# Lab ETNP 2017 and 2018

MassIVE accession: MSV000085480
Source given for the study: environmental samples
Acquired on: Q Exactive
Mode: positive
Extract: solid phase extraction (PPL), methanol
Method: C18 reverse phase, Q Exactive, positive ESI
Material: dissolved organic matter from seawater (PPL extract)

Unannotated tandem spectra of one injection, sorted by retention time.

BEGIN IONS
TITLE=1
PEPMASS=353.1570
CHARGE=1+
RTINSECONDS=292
353.1581 999
173.0961 354
233.1172 332
215.1072 330
335.1861 324
205.1224 300
219.1020 296
275.1282 263
187.1120 239
201.0913 235
163.1119 230
293.1388 228
261.1127 215
159.0804 213
145.1013 209
229.1222 200
191.1065 193
243.1017 191
END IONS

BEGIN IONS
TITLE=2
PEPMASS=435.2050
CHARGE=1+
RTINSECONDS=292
435.2072 999
357.1696 387
417.1920 362
339.1590 321
311.1641 304
343.1543 300
325.1432 280
297.1487 246
227.1072 243
403.1811 241
109.0647 230
255.1388 230
293.1536 226
269.1182 219
211.1119 213
161.0957 209
187.1116 208
123.0805 208
END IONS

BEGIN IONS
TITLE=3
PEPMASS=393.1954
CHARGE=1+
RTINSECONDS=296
393.1924 999
375.1810 757
255.1382 601
315.1591 585
297.1487 577
269.1537 576
361.1662 556
343.1543 533
301.1438 491
241.1227 469
329.1748 442
171.1169 410
199.1111 404
227.1072 390
273.1486 381
283.1326 375
157.1011 369
287.1640 358
END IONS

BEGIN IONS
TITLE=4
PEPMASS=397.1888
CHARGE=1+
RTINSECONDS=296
319.1545 999
287.1280 962
301.1437 913
259.1327 906
245.1171 773
241.1220 752
231.1013 697
347.1497 687
217.1222 683
199.1118 679
213.1270 677
203.1072 667
227.1073 659
305.1386 642
185.0960 638
173.0959 629
171.1167 627
217.0863 568
END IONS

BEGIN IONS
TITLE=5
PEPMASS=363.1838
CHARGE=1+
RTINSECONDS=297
363.1799 999
345.1695 606
285.1485 480
225.1275 385
299.1642 382
317.1751 366
257.1536 351
303.1593 338
243.1384 329
229.1224 314
215.1067 295
197.1324 293
271.1328 290
327.1590 287
157.1010 287
331.1549 283
183.1168 279
271.1687 265
END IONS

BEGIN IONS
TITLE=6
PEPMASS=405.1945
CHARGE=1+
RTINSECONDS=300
405.1906 999
327.1589 281
387.1766 208
285.1480 178
281.1534 174
267.1381 168
239.1433 165
309.1487 158
373.1664 158
345.1701 156
313.1442 154
341.1748 150
171.1170 147
299.1642 146
355.1543 146
211.1118 136
359.1856 132
119.0854 132
END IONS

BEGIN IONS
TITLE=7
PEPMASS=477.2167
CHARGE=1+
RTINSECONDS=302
477.2150 999
107.0855 177
109.0645 167
171.1163 159
399.1776 154
459.2014 143
279.1377 134
95.0494 128
121.1011 126
173.0961 125
157.1012 122
121.0652 121
133.1010 119
159.0803 112
119.0856 112
241.1226 107
95.0857 107
105.0697 107
END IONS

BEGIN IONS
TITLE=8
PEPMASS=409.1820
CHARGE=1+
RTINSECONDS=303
409.1841 999
331.1540 453
271.1331 388
313.1436 345
285.1486 329
229.1224 320
377.1587 314
391.1728 306
225.1279 304
253.1227 290
359.1481 286
299.1276 277
257.1164 269
243.1380 268
157.1013 266
303.1591 264
317.1384 261
211.1123 250
END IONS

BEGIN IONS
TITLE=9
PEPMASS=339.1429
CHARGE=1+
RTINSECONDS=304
339.1415 999
321.1692 147
261.1486 140
201.0908 121
173.0962 114
219.1012 111
289.1431 110
243.1383 106
247.0961 104
187.1116 103
261.1114 103
275.1640 100
159.0805 96
233.1536 94
145.1014 87
159.1167 86
191.1067 85
233.1167 84
END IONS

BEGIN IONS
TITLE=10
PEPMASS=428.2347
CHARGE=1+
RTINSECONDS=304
333.1700 999
315.1592 894
393.1943 850
361.1653 827
379.1786 729
301.1439 724
273.1488 605
255.1385 561
375.1794 559
259.1329 485
343.1541 464
283.1328 451
347.1857 428
305.1388 427
319.1548 422
287.1645 414
333.1327 394
245.1174 391
END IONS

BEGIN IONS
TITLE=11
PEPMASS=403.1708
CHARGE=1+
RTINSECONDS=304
403.1735 999
385.2062 102
270.2422 95
325.1438 93
339.1956 76
385.1573 75
325.1737 74
297.1479 74
171.1165 72
343.1583 71
371.1449 70
237.1283 68
343.1906 66
279.1378 62
107.0856 61
223.1113 61
119.0857 60
283.1330 60
END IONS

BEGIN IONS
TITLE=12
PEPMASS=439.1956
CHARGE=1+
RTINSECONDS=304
301.1436 999
241.1231 965
361.1647 935
329.1388 918
283.1330 857
287.1281 772
269.1171 766
347.1493 758
389.1555 754
290.1534 745
255.1392 729
336.1600 724
109.0650 723
227.1070 679
311.1277 673
343.1525 639
133.1011 637
199.1122 629
END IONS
